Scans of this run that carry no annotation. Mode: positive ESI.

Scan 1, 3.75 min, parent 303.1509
# major [over 30%]
303.1508
# moderate [10 to 30%]
259.0945	189.0547	81.0715
# minor [up to 10%]
295.0842	284.7232	271.1541	256.1080	253.1040	236.1144	235.9964	235.1414	226.0790	180.1612	176.0399	141.1210	137.1325	113.0596

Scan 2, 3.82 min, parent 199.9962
# major [over 30%]
199.9966	176.9785	176.0126
# moderate [10 to 30%]
185.0495	181.9896	175.7871	161.0277	158.9675	158.0013	129.9541	124.9897	116.9773	106.9914	82.0124
# minor [up to 10%]
168.0400	140.9530	133.0163	81.0717

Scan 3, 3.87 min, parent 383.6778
# major [over 30%]
383.6758
# moderate [10 to 30%]
374.6719
# minor [up to 10%]
375.1746	370.6723	370.1810	369.6803	369.1740	368.6693	365.6639	361.6739	360.6759	354.6615	332.6696	314.1479	313.1450	296.0846	223.0727	136.0743

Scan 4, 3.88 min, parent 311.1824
# major [over 30%]
311.1824
# moderate [10 to 30%]
207.0292
# minor [up to 10%]
291.1565	290.8565	288.8791	275.0676	270.1375	269.0779	267.0619	256.1085	244.0972	225.9344	215.0917	184.0847	153.0935	139.1106	134.0655	105.0330

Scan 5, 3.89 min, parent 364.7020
# major [over 30%]
86.0950
# moderate [10 to 30%]
136.0760
# minor [up to 10%]
362.1777	357.6572	346.1683	341.6985	338.1329	336.1834	325.1383	319.2296	308.1271	250.1530	243.1201	242.1079	185.0917	163.0574	117.0653	109.0966

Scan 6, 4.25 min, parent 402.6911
# major [over 30%]
402.6918
# moderate [10 to 30%]
130.0629
# minor [up to 10%]
401.1241	341.0644	339.6652	327.1234	317.6776	312.1255	311.0954	310.1093	294.8955	292.0932	274.1320	270.0143	232.9792	163.0002	147.0466	117.0572

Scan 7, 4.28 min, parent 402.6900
# major [over 30%]
402.6942
# moderate [10 to 30%]
400.3251	378.1681	339.1613	335.0967	333.1261	212.9705	200.1105	183.0853	177.0457	151.0124	130.0665
# minor [up to 10%]
357.1542	349.0740	266.2227	264.0460	238.1144	215.9990

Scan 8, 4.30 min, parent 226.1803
# major [over 30%]
226.1784	211.0764	184.9723	155.0863	138.1433
# moderate [10 to 30%]
211.9765	207.9810	202.7773	194.9971	189.0532	185.0650	176.0446	173.0419	147.0431	117.0738	114.0873	98.1042	83.0849

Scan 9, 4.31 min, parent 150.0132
# major [over 30%]
150.0110
# moderate [10 to 30%]
133.1020	128.0176	124.0212	105.0291
# minor [up to 10%]
132.0006

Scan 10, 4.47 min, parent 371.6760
# major [over 30%]
371.6736
# minor [up to 10%]
363.6785	362.1639	354.8848	349.6684	346.9056	346.3955	343.0894	335.6660	329.0809	328.1593	326.6573	299.1506	292.9105	290.0424	263.1496	249.1059	232.0943

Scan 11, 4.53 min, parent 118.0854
# major [over 30%]
118.0871
# minor [up to 10%]
96.5307

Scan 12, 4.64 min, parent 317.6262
# major [over 30%]
283.1020	252.0999	238.1041	229.0978
# moderate [10 to 30%]
306.1189	286.1081	274.0906	273.1203	253.0890	243.0986	234.0921	217.1209	216.1129	208.0939	207.1084	199.0872	135.0807	95.0509

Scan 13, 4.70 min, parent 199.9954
# major [over 30%]
199.9948	176.9785	176.0211
# moderate [10 to 30%]
197.0215	194.9910	194.0408	185.0446	183.9872	177.9831	174.9780	171.0508	158.9690	158.0040	157.9771	143.0717	130.0005	78.9953
# minor [up to 10%]
175.0407

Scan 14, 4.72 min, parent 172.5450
# major [over 30%]
170.0440	150.0094
# moderate [10 to 30%]
161.0377	159.0162	149.0257	148.0225	143.0249	135.0177	132.0019	122.0228	119.0504	104.0119	84.9591
# minor [up to 10%]
169.0635	153.9195	152.0624	152.0147	127.1663

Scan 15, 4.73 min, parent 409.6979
# major [over 30%]
409.6972
# moderate [10 to 30%]
216.1177	130.0632
# minor [up to 10%]
390.3116	389.8781	388.8862	383.0327	353.3703	350.8883	324.6539	271.1049	259.1005	248.1196	229.0892	223.9231	211.0621	206.0622	193.9913

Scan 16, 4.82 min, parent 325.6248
# major [over 30%]
314.1725	312.0777	302.0910	297.1121	285.1110	282.0855	280.1532	271.1032	255.0775	211.0744	192.1507	143.0838
# moderate [10 to 30%]
268.0919	229.0867	175.0431	159.0847	144.0234	81.0355

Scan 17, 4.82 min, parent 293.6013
# major [over 30%]
282.0963	252.1473
# moderate [10 to 30%]
271.8996	267.1766	256.8811	251.0711	239.0882	223.0371	222.0699	220.0942	206.0768	195.0404	175.1258	175.0408	163.1126	163.0601	150.1300	116.0012

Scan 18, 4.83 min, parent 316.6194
# major [over 30%]
282.0927
# moderate [10 to 30%]
294.1004	291.1003	273.0914	251.0962	149.0579
# minor [up to 10%]
314.9863	305.1076	292.1253	283.0934	282.0502	264.0818	261.0725	229.1008	216.0743	185.0717	179.0880

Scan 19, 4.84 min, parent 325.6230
# major [over 30%]
302.0857	297.1081	296.1422	285.1126	282.0971	279.1049	273.1128	271.0967	259.0953	251.0612	239.0735	233.0396	211.0726	205.0641	199.0012	156.0972	129.9865	98.9855

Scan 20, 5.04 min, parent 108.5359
# major [over 30%]
98.5121
# moderate [10 to 30%]
87.0041
# minor [up to 10%]
99.0141	98.5382	97.6575	96.0082	78.5246

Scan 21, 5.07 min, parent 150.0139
# major [over 30%]
150.0129
# moderate [10 to 30%]
138.0682	134.9991	132.0053	129.0684
# minor [up to 10%]
134.1593	126.9890	124.9307	122.9607	105.0352	99.0033

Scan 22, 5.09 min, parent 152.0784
# major [over 30%]
148.0295	146.0267	141.0663	138.0684	134.0868	133.0573	132.0649	132.0394	129.0637	124.9919	124.0503	123.0434	120.0498	117.0460	101.9928

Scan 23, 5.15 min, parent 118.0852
# major [over 30%]
118.0844
# minor [up to 10%]
85.9444	83.9727	76.9256

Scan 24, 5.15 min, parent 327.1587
# major [over 30%]
297.1129	285.1179	271.0943	253.0873	241.0551	240.0762	183.0809
# moderate [10 to 30%]
297.0891	288.9648	280.1562	264.9626	257.0855	239.0813	239.0515	213.0238	195.0801	191.0217	178.0630

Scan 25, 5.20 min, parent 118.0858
# major [over 30%]
118.0844
# minor [up to 10%]
96.9971

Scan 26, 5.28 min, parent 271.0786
# major [over 30%]
256.2638	233.0412	229.0358	227.0305	212.2373	200.0654
# moderate [10 to 30%]
269.2158	259.1772	257.0599	247.1876	229.0020	221.0105	213.0533	196.0280	112.1193	106.0842

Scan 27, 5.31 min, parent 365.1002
# major [over 30%]
365.1041
# moderate [10 to 30%]
350.0731
# minor [up to 10%]
359.0871	351.1031	339.9187	335.0600	314.2220	296.1150	291.8876	247.1009	242.0748	226.9581	165.0580	155.0862	137.0609	131.0814	116.9861	105.0370

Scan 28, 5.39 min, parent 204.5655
# major [over 30%]
193.0601	192.0385	191.0536	170.2002	160.0188	147.1166	133.1040	128.9506	114.9697
# moderate [10 to 30%]
174.0216	170.0516	168.0423	159.0195	154.0278	153.0118	143.0023	117.0668	98.9897

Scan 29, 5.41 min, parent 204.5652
# major [over 30%]
193.0527	192.0400	191.0544
# moderate [10 to 30%]
201.9688	186.0608	185.0607	182.9840	182.7833	182.0340	175.0331	170.0480	157.0634	154.1231	148.0177	146.9578	122.0810	110.1066
# minor [up to 10%]
143.0139

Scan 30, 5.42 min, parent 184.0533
# major [over 30%]
179.0467	170.0419	161.0364
# moderate [10 to 30%]
184.0514	182.0513	152.0311
# minor [up to 10%]
181.0410	180.0566	175.9310	173.0454	159.9677	155.0835	143.9959	141.9583	133.0355	131.9763	97.9685	97.0690

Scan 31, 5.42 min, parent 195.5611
# major [over 30%]
193.0582	179.0456	170.0413	161.0358
# moderate [10 to 30%]
184.0543	182.0506	173.0450	152.0305
# minor [up to 10%]
185.0608	163.0316	129.0686	115.0323

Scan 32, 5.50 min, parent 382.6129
# major [over 30%]
371.1045	266.0701
# moderate [10 to 30%]
380.1101	362.1035	303.0535	275.0724	257.0624	229.0839
# minor [up to 10%]
372.1097	285.0435	267.0724	248.0640	175.0405

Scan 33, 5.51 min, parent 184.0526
# major [over 30%]
179.0471	170.0395	161.0363
# moderate [10 to 30%]
184.0514	159.9705	152.0287	141.9604
# minor [up to 10%]
182.0476	181.0398	177.0333	171.1648	162.0060	161.1589	152.1717	133.9821	127.0740	113.9682	86.0171

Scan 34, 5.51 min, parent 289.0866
# major [over 30%]
275.0759	266.0714
# moderate [10 to 30%]
285.0404	257.0659	229.0863
# minor [up to 10%]
287.0851	284.0814	251.0715	211.0773	185.0621	183.0788	175.0427	155.0840

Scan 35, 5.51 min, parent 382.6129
# major [over 30%]
371.1053	275.0720	266.0685	229.0881
# moderate [10 to 30%]
380.1028	372.1220	367.0211	321.0733	303.0540	257.0896	257.0645	257.0465	251.0469	248.0618	225.0478	187.0402	175.0406
# minor [up to 10%]
242.0946

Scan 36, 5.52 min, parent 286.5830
# major [over 30%]
275.0739	266.0690	229.0852
# moderate [10 to 30%]
284.9565	273.0728	257.0612	238.9525	235.9701	223.0573	218.9789	218.9436	205.0145	189.9974	187.0232	183.0843	182.8011	175.0415
# minor [up to 10%]
170.0003

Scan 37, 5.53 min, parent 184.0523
# major [over 30%]
179.0429	170.0419	161.0359
# moderate [10 to 30%]
184.0522	182.0507	159.9659	152.0316	133.0395	131.9720	125.1340
# minor [up to 10%]
181.1100	181.0076	161.9641	153.0366	129.0639	126.0468	120.0150	106.0239

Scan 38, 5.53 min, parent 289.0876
# major [over 30%]
275.0746	266.0708	229.0809
# moderate [10 to 30%]
269.0786	257.0595	251.0664	176.0390	175.0441
# minor [up to 10%]
272.2716	266.9355	220.9353	212.9252	211.0686	170.0412	155.0808	152.0327	149.0604	111.9569

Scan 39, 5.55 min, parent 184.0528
# major [over 30%]
179.0462	170.0397	161.0388	159.9702
# moderate [10 to 30%]
182.1171	182.0429	174.9711	172.0369	168.0545	157.9787	156.9797	156.0611	144.0420	143.0282	133.9736	126.0335	113.9632	97.9669

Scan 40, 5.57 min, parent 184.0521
# major [over 30%]
182.0550	177.9792	170.0368	161.0373	152.0316	142.9855
# moderate [10 to 30%]
184.0508	179.0417	164.0388	159.9718	155.0698	152.0672	143.0225	142.0431	133.0410	113.9587	97.9648	85.0652

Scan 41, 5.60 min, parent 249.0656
# major [over 30%]
249.0682	240.1105	238.0352	235.0582	230.9187	229.0281	228.9958	226.2631	226.0511	219.0416	206.0331	198.1311	186.1508	133.0642	121.0246
# moderate [10 to 30%]
225.9955	210.9884	197.0217

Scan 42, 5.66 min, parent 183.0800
# major [over 30%]
183.0819	170.0413	161.0370	105.0329
# moderate [10 to 30%]
180.0489	177.9793	177.0347	176.9795	171.0501	168.0421	161.0169	159.9712	141.9645	117.9801	84.9610
# minor [up to 10%]
143.9951	97.9892	96.9699

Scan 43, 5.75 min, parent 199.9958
# major [over 30%]
199.9949	194.9871	194.0534	185.0476	176.9770	175.9730	158.9696	158.0030	156.0260
# moderate [10 to 30%]
197.0567	188.0457	181.0459	176.0172	174.9751	147.0325	116.9771	103.0743	96.9936

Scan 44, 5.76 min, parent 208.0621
# major [over 30%]
194.0537	185.0469
# moderate [10 to 30%]
208.0619	200.0400	199.0540	197.0587	186.1717	185.0213	184.9681	182.0706	174.9797	167.0418	164.0066	154.0417	152.0607	150.0253	147.0186	81.0719

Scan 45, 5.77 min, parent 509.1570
# major [over 30%]
281.0787	251.0674
# moderate [10 to 30%]
401.1193	299.0908	282.0824	252.0720
# minor [up to 10%]
441.4507	425.6536	417.0682	386.3350	300.0870	299.0546	275.0807	269.0753	259.0904	253.0757	244.0711	229.0509

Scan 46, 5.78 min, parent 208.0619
# major [over 30%]
208.0630	194.0533	185.0484
# moderate [10 to 30%]
206.0601	200.0465	199.0634	197.0537	194.0077	176.0377	172.0518	165.0716	162.0456	148.9716	143.9965	128.0624	125.9817	84.9566
# minor [up to 10%]
147.0180

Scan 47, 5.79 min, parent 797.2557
# major [over 30%]
539.1675	281.0775
# moderate [10 to 30%]
299.0880	282.0812
# minor [up to 10%]
540.1720	536.1584	416.1196	305.0854	300.0916

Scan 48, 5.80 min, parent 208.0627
# major [over 30%]
208.0628	194.0507	185.0465
# moderate [10 to 30%]
199.0602	198.1495	197.0550	184.9663	176.0427	170.0216	84.9610
# minor [up to 10%]
199.2076	191.9532	186.0559	181.0631	170.0783	169.0631	158.0209	151.0240

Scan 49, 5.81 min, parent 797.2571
# major [over 30%]
281.0778
# moderate [10 to 30%]
539.1686	299.0882	282.0819
# minor [up to 10%]
540.1718

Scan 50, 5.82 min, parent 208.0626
# major [over 30%]
208.0635	194.0530	185.0442
# moderate [10 to 30%]
202.1021	200.0506	186.9594	185.9697	185.2396	184.9661	176.2183	174.9870	170.0232	162.0253	160.0309	143.9952	143.0300	84.9602
# minor [up to 10%]
198.0735

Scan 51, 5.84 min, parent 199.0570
# major [over 30%]
174.9733
# moderate [10 to 30%]
194.9919	194.0551	192.9799	185.0450	176.9789	175.9697	174.9294	171.0642	158.9663	117.0676
# minor [up to 10%]
199.0535	197.0553	177.9772	158.0011	157.9922	141.0645	138.9593

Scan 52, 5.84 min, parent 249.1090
# major [over 30%]
249.1121
# moderate [10 to 30%]
202.1090	177.0413	147.0630
# minor [up to 10%]
247.0583	235.0181	232.0704	218.0569	215.9510	197.1138	191.1793	144.9803	105.0195

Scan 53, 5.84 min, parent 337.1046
# major [over 30%]
337.1050
# moderate [10 to 30%]
321.9362	309.8956
# minor [up to 10%]
335.2088	335.1657	333.0631	319.8787	305.0785	294.9201	292.1013	273.0165	272.9291	239.0406	201.1640	195.2075	177.0350	176.0702	166.0132

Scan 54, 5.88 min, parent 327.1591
# major [over 30%]
327.1635	259.0996	245.0800	227.0704	175.0414
# moderate [10 to 30%]
321.0569	302.0886	297.1133	271.1096	271.0890	239.0730	217.0859	201.0674	199.0785	185.0489	183.0837	171.0797	137.1340

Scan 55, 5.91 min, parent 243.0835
# major [over 30%]
227.0706	189.0554	175.0385
# moderate [10 to 30%]
241.0810	229.0626	224.1027	217.0776	202.0927	191.0187	189.0056	186.0884	179.0792	159.0424	131.9751	128.0618	116.0029	113.9645	97.9937

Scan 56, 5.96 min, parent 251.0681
# major [over 30%]
251.0709
# moderate [10 to 30%]
247.1431	228.9211	191.0250	185.1262
# minor [up to 10%]
248.9361	239.0544	234.9477	226.0307	218.0694	186.9324	173.0683	159.1122	157.0981	156.0678	147.0787	142.9855	137.0090

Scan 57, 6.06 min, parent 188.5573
# major [over 30%]
177.0515	131.0466
# moderate [10 to 30%]
186.0394	185.0483	180.0589	169.0432	168.0434	163.0255	162.0591	143.0494	96.0008
# minor [up to 10%]
147.0796

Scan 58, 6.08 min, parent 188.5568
# major [over 30%]
131.0487
# moderate [10 to 30%]
187.0371	176.0582	171.0447	167.9751	165.0330	165.0068	159.0431	152.9578	84.9605
# minor [up to 10%]
172.1129

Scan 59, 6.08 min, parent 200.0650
# major [over 30%]
186.0597	177.0482	168.0400
# moderate [10 to 30%]
185.0459	182.0700	176.9788	175.9675	173.0568	159.0366	158.9928	150.0340	130.0755	125.0039
# minor [up to 10%]
158.9453	156.9583	150.9575	138.1674	117.0701

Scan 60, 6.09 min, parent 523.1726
# major [over 30%]
265.0832
# moderate [10 to 30%]
281.0779	266.0871
# minor [up to 10%]
299.0887

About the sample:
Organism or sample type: Citrus sinensis
Instrument: maXis 4G
Study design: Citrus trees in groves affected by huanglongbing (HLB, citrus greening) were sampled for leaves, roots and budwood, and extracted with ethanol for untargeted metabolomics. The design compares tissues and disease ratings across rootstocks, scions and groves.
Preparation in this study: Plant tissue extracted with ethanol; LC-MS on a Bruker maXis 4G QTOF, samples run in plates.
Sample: strain: Valencia; hlb disease rating: 5; health: Sick; material: Leaf; genotype: rootstock: Swingle
Project: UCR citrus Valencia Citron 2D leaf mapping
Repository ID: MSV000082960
